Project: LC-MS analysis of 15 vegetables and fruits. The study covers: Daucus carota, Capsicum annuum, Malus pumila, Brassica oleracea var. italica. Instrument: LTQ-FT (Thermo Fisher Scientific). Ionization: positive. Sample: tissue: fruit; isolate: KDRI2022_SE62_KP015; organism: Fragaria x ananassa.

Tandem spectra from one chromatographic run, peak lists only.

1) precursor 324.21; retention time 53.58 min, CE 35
268.14:100 212.00:3

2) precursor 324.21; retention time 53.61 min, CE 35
268.14:100 212.14:3

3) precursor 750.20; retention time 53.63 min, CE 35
733.45:35 732.20:49 731.46:100 730.78:11 719.47:11 718.40:9 717.51:23 705.89:5 659.92:19 642.47:48 615.33:27 603.00:40 587.11:15 583.63:20 562.44:15 531.38:7 496.33:29 420.28:37 411.34:16 323.11:10 259.09:13

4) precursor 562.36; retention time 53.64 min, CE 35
509.03:100 393.16:7

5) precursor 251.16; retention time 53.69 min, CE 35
233.12:100 224.11:6 223.04:11 221.07:27 218.97:3 215.15:10 209.05:8 205.16:28 195.05:11 193.06:4 191.11:10 187.10:12 177.04:59 175.04:9 173.02:9 163.00:5 155.02:15 153.04:7 151.00:4 149.06:23 126.97:4 124.98:5 121.03:10 119.02:4 116.91:7 106.96:4 96.93:4 82.80:10

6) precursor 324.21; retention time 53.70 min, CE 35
268.14:100 212.13:3

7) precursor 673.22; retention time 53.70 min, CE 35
657.50:29 655.30:66 654.51:62 649.10:23 645.89:33 641.74:43 641.01:33 640.40:50 627.09:30 623.76:48 592.13:96 574.23:44 566.91:32 549.50:39 541.31:55 527.54:41 522.53:31 519.60:32 510.60:56 509.25:40 502.92:17 495.23:40 489.11:30 471.34:55 470.65:26 458.75:56 449.19:9 426.37:29 424.94:100 417.25:17 412.36:7 407.09:12 377.96:14 339.43:38 319.94:8 272.91:17

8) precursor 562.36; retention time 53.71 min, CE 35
509.13:100 393.03:7

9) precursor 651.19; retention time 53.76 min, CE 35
633.12:25 632.34:4 621.12:8 615.16:41 607.40:4 598.80:4 598.10:35 597.08:100 571.26:10 553.15:11 529.10:19 511.25:5 504.96:29 492.99:5 489.47:8 487.12:6 445.18:6 432.90:5 427.08:10 409.32:14 403.26:19 393.27:4 385.06:11 376.99:8 365.04:5 359.16:8 341.02:5 336.89:3 315.11:5 299.02:8 281.09:13 263.30:4 257.11:20 255.00:4 249.20:4 205.30:5

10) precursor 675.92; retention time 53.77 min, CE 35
662.24:6 658.09:7 657.15:15 649.11:6 645.40:4 640.28:9 628.84:7 626.95:4 619.10:8 610.34:51 601.80:5 598.08:7 584.98:6 577.55:10 574.64:9 569.14:4 553.32:3 546.07:7 543.32:6 526.15:13 513.30:4 509.66:4 484.19:100 466.63:4 465.98:11 461.04:5 455.10:3 438.35:3 436.32:3 416.25:5 413.32:94 395.25:4 353.17:15 332.36:5 297.32:5 295.05:4

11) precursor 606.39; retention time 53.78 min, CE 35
553.24:100 552.54:13 437.19:4 292.99:5 235.05:4 190.94:4

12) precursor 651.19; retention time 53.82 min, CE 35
632.95:32 615.13:44 601.05:4 598.31:16 597.23:100 596.57:16 578.21:7 552.93:8 549.10:5 546.82:8 535.15:6 529.16:26 505.14:44 493.21:8 487.21:20 469.06:5 445.09:13 437.17:5 427.07:17 403.09:8 394.93:5 385.11:12 376.77:6 367.18:13 364.99:6 359.12:7 340.95:6 323.15:5 314.83:5 299.18:14 281.01:5 257.14:26 255.16:5 249.04:7 237.14:4 190.98:5

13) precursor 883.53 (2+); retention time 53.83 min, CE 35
1424.58:11 1423.68:79 1412.64:13 1411.88:17 1292.77:4 1182.52:5 1157.73:14 1156.63:74 1145.49:6 1144.69:100 1001.03:4 915.55:7 890.48:9 889.46:9 871.68:12 867.09:12 861.60:8 860.11:5 859.35:5 847.23:4 846.11:60 837.11:7 802.58:18 776.57:5 775.03:4 760.95:4 748.53:5 648.57:4 622.33:74 611.23:4 610.30:69 535.42:32 509.36:11 507.37:7 355.21:5 343.30:25

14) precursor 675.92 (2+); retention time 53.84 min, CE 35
1220.57:4 1149.68:6 1148.57:20 1038.44:5 1037.54:11 939.58:15 938.48:100 922.60:3 921.66:12 920.92:3 868.38:8 867.42:77 863.25:4 826.57:4 825.59:9 711.38:9 659.00:3 657.97:9 640.13:4 611.64:3 610.49:45 598.48:3 590.86:3 574.70:4 526.33:8 484.23:53 466.29:12 456.48:3 414.46:3 413.32:59 353.04:3

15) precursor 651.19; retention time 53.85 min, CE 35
634.13:25 620.54:4 615.82:28 609.23:5 599.27:19 598.08:100 580.12:5 568.22:5 562.54:9 553.94:4 550.32:7 535.76:4 530.21:22 506.16:19 505.37:24 504.60:3 490.26:12 489.15:12 478.60:5 472.45:3 453.34:4 446.16:6 443.32:4 428.26:6 404.25:13 403.26:4 378.02:8 363.36:4 361.30:3 359.06:4 338.28:4 258.12:11 257.16:17 235.33:6

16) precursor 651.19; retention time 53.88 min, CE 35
632.99:19 615.10:25 598.19:18 597.14:100 546.87:5 535.21:5 529.07:20 511.26:3 505.05:33 492.96:8 489.13:4 487.15:11 481.13:4 426.95:10 402.93:3 385.20:8 376.72:5 367.21:3 359.22:4 341.03:3 323.24:5 315.15:4 299.10:4 278.72:3 257.17:18 191.06:4

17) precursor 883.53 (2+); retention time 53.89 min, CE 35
1424.95:18 1423.71:90 1413.12:5 1411.62:27 1405.90:5 1336.51:4 1157.79:12 1156.62:83 1145.82:21 1144.72:97 1117.89:6 968.36:6 915.50:6 890.57:5 871.66:11 867.18:13 864.06:15 861.00:4 859.63:20 846.69:11 845.97:72 802.42:12 780.59:7 763.11:9 733.83:6 623.31:8 622.38:100 610.45:66 594.46:13 591.98:6 536.54:7 535.36:22 481.20:7 355.14:9 344.21:5 343.30:25

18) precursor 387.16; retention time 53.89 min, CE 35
369.16:100 351.05:14 333.11:17 321.12:7 291.21:19 267.10:23

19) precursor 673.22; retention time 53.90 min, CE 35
656.22:27 655.21:100 654.11:44 650.81:17 637.23:8 632.07:15 630.26:19 629.17:14 624.14:16 587.40:8 582.54:7 569.59:12 567.72:6 557.15:11 546.59:7 525.72:7 511.43:7 510.58:25 486.97:4 484.96:8 474.05:22 441.51:10 417.51:7 413.25:8 399.17:15 394.98:17 380.06:10 373.43:20 367.36:6 365.12:7 355.18:5 341.09:10 317.38:6 279.02:21 249.30:5 227.33:15

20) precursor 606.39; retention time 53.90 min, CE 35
553.22:100 552.57:15 437.07:8 336.86:4 292.80:4 248.86:4 234.94:5

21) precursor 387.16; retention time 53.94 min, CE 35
369.09:100 351.08:14 333.20:15 321.01:7 291.11:19 267.09:24

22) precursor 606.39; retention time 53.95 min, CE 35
553.16:100 437.07:5 379.06:3 205.06:3 190.91:3

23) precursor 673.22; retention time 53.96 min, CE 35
655.45:100 654.50:32 651.46:24 643.33:47 640.51:59 637.07:15 629.30:23 613.08:14 598.45:33 597.27:42 593.53:24 587.65:42 585.33:37 575.35:10 539.46:26 535.59:26 527.09:40 514.35:63 510.96:76 510.07:45 492.71:12 482.99:19 482.10:22 481.23:16 425.34:19 417.05:12 410.91:31 407.38:47 365.18:9 354.22:16 339.34:18 323.48:11 279.11:15 272.05:13 259.21:21 256.99:13

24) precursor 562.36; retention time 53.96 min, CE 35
509.13:100 508.51:7 393.26:8 335.14:9

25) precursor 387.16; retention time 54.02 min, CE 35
369.09:100 351.08:12 333.12:15 321.01:7 291.13:20 267.09:22

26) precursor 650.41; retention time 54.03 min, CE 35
597.14:100 583.11:4 480.91:4 235.13:5

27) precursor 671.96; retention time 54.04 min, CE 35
656.39:37 654.98:19 654.13:25 653.38:83 648.25:39 642.58:38 641.72:24 641.01:37 639.42:100 636.24:18 635.38:26 625.25:27 617.27:22 612.10:67 611.07:28 579.08:36 575.17:61 573.39:89 546.02:26 541.79:44 539.50:49 520.28:28 504.51:16 499.34:21 492.20:33 491.30:47 470.67:55 456.18:23 455.42:32 447.55:20 413.10:16 410.21:42 409.16:18 367.73:41 363.25:16 333.70:21

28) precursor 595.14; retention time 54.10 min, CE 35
578.32:17 577.43:4 415.20:5 330.13:13 329.02:4 310.10:62 308.95:39 292.05:15 291.05:22 288.05:100 287.03:81

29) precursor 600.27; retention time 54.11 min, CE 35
454.35:3 438.27:100 420.39:19

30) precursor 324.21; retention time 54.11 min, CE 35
268.15:100 212.04:3

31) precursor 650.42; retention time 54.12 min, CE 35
597.12:100 279.00:4 234.96:5 191.02:3

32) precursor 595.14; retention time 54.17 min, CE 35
578.42:9 577.68:14 476.00:3 444.66:6 414.18:4 395.94:7 384.07:5 330.31:25 329.15:22 327.38:3 310.09:62 309.14:74 291.98:13 291.10:18 288.15:91 287.15:100 234.34:3

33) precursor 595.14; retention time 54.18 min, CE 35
579.22:32 577.88:7 569.41:3 561.09:7 553.55:5 525.38:3 515.83:7 501.29:3 496.89:7 495.45:5 486.90:3 451.12:8 427.00:6 409.31:3 404.85:8 400.11:6 397.27:4 367.24:3 331.15:6 330.16:37 329.21:15 311.11:46 310.15:42 309.11:43 308.03:8 293.13:20 291.99:18 291.03:19 289.10:55 288.08:82 287.06:100 272.93:4

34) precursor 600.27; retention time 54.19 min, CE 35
454.28:5 438.30:100 420.40:18

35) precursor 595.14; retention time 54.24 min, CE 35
578.19:51 535.37:3 396.18:4 395.39:6 330.12:22 329.09:15 309.97:56 309.02:74 292.14:22 291.10:5 288.17:87 287.08:100

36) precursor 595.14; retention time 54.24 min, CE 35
587.64:3 579.08:29 578.24:7 470.72:5 465.44:5 421.13:3 397.25:13 396.22:6 395.24:5 331.15:22 330.25:23 329.21:12 311.12:53 310.08:75 309.01:58 293.20:16 292.14:23 291.20:23 289.07:96 288.15:100 287.06:85

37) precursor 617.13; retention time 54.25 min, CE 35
598.99:8 589.27:5 331.07:100 309.11:14

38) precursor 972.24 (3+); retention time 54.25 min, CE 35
1732.75:49 1465.69:60 1449.95:16 1336.91:10 1267.56:9 1250.72:23 1199.83:7 1198.81:32 1182.64:56 1133.97:33 1126.16:51 1085.35:6 1069.60:19 1051.82:14 1001.37:8 1000.56:72 992.63:81 944.01:9 931.72:29 931.07:14 928.17:11 915.52:100 867.09:34 858.94:64 834.31:7 818.53:12 810.22:6 802.33:10 733.70:5 725.51:69 664.49:35 648.61:22 592.01:21 551.35:6 535.50:14 505.36:5

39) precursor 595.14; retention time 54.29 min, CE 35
579.25:35 577.97:3 535.48:4 414.42:5 397.20:8 395.22:6 331.04:21 330.17:22 329.22:21 311.08:58 309.98:66 309.04:54 293.09:27 292.16:7 291.12:19 289.18:73 288.06:81 287.03:100

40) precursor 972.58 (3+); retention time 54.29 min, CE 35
1999.83:9 1732.96:49 1465.72:74 1449.63:21 1259.98:18 1198.69:69 1182.59:71 1133.94:43 1126.35:95 1085.24:7 1069.47:20 1000.46:66 993.58:14 992.59:100 986.70:16 931.59:76 926.21:7 916.61:6 915.59:92 867.86:8 866.91:23 859.20:77 810.40:13 802.63:14 800.38:9 733.29:25 725.44:62 689.48:9 676.73:9 667.92:8 664.32:53 648.41:22 595.99:7 591.88:52 551.41:16 535.55:19
